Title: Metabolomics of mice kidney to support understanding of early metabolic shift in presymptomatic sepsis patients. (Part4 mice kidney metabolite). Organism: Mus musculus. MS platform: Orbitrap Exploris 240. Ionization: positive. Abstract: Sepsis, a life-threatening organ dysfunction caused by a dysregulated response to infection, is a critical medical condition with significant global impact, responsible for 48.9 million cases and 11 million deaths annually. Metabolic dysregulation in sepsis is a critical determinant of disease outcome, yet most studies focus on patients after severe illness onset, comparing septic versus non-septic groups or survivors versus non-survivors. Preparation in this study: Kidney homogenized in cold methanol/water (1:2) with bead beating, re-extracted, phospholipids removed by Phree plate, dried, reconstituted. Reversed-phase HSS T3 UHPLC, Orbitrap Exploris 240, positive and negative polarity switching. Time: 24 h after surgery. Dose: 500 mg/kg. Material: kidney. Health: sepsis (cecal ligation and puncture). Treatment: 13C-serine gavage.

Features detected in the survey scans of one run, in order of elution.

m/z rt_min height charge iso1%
529.346 6.10 2.0e6 - -
350.217 6.10 1.8e6 2 42
386.719 6.10 1.5e6 2 40
300.199 6.10 1.5e6 2 32
349.697 6.10 1.3e6 2 47
614.341 6.10 9.4e5 3 117
430.266 6.10 7.1e5 - -
571.286 6.10 6.7e5 2 67
382.198 6.10 5.2e5 - -
511.250 6.10 5.0e5 - -
772.433 6.10 5.0e5 - -
686.347 6.10 4.2e5 - -
213.160 6.11 2.5e6 - -
562.382 6.11 2.4e6 - -
354.200 6.11 2.3e6 - -
599.391 6.11 1.9e6 1 35
613.331 6.11 1.2e6 - -
314.207 6.11 9.6e5 - -
449.261 6.11 9.5e5 2 39
646.341 6.11 8.3e5 3 69
548.948 6.11 7.9e5 - -
603.574 6.11 5.2e5 - -
389.204 6.11 5.2e5 - -
804.096 6.11 4.7e5 - -
698.388 6.11 4.6e5 - -
318.149 6.11 4.4e5 - -
253.152 6.12 2.5e6 1 11
261.145 6.12 2.0e6 - -
428.772 6.12 1.2e6 2 32
483.316 6.12 1.1e6 - -
575.703 6.12 9.6e5 3 83
574.329 6.12 8.7e5 - -
185.165 6.12 6.7e5 - -
635.313 6.12 6.3e5 - -
545.623 6.12 5.6e5 3 107
316.127 6.12 5.0e5 - -
668.029 6.12 4.8e5 3 103
557.372 6.12 4.2e5 - -
705.763 6.12 4.0e5 3 108
428.251 6.12 3.9e5 - -
290.171 6.13 3.1e6 - -
223.108 6.13 2.0e6 - -
348.177 6.13 1.9e6 - -
678.346 6.13 1.5e6 1 35
458.309 6.13 1.5e6 1 35
576.337 6.13 1.3e6 2 53
601.330 6.13 1.2e6 2 66
502.289 6.13 1.2e6 2 54
322.176 6.13 1.0e6 - -
493.307 6.13 7.8e5 - -
656.345 6.13 7.2e5 - -
523.762 6.13 6.5e5 - -
225.121 6.13 5.2e5 - -
433.302 6.13 5.1e5 - -
533.303 6.13 5.0e5 3 81
743.374 6.13 4.2e5 - -
699.402 6.13 4.0e5 3 86
727.374 6.13 3.9e5 - -
146.118 6.15 2.6e6 - -
408.235 6.15 2.4e6 2 42
276.134 6.15 2.4e6 - -
283.176 6.15 2.4e6 - -
159.065 6.15 2.3e6 - -
484.733 6.15 2.2e6 2 47
401.251 6.15 1.4e6 - -
689.352 6.15 1.3e6 3 79
132.102 6.15 1.1e6 - -
558.361 6.15 7.3e5 - -
616.367 6.15 6.3e5 - -
815.464 6.15 5.9e5 - -
634.900 6.15 5.0e5 2 79
416.287 6.15 4.8e5 - -
699.364 6.15 4.7e5 - -
285.124 6.15 4.0e5 - -
527.355 6.15 4.0e5 - -
585.292 6.16 2.4e6 3 107
146.060 6.16 1.9e6 - -
579.275 6.16 1.6e6 - -
414.236 6.16 1.5e6 3 68
245.092 6.16 1.4e6 - -
556.831 6.16 1.4e6 2 54
640.839 6.16 1.3e6 2 54
514.090 6.16 1.2e6 - -
581.839 6.16 1.2e6 - -
507.244 6.16 1.0e6 2 58
513.839 6.16 9.9e5 2 88
435.272 6.16 9.8e5 - -
877.936 6.16 8.4e5 - -
508.276 6.16 8.3e5 - -
283.129 6.16 7.3e5 - -
159.092 6.16 6.3e5 - -
288.192 6.16 5.7e5 - -
776.870 6.16 5.2e5 - -
515.330 6.16 4.5e5 - -
314.181 6.16 4.3e5 - -
420.751 6.16 4.3e5 - -
520.312 6.16 4.0e5 - -
604.329 6.16 3.9e5 - -
628.360 6.17 2.9e6 2 67
374.169 6.17 2.4e6 - -
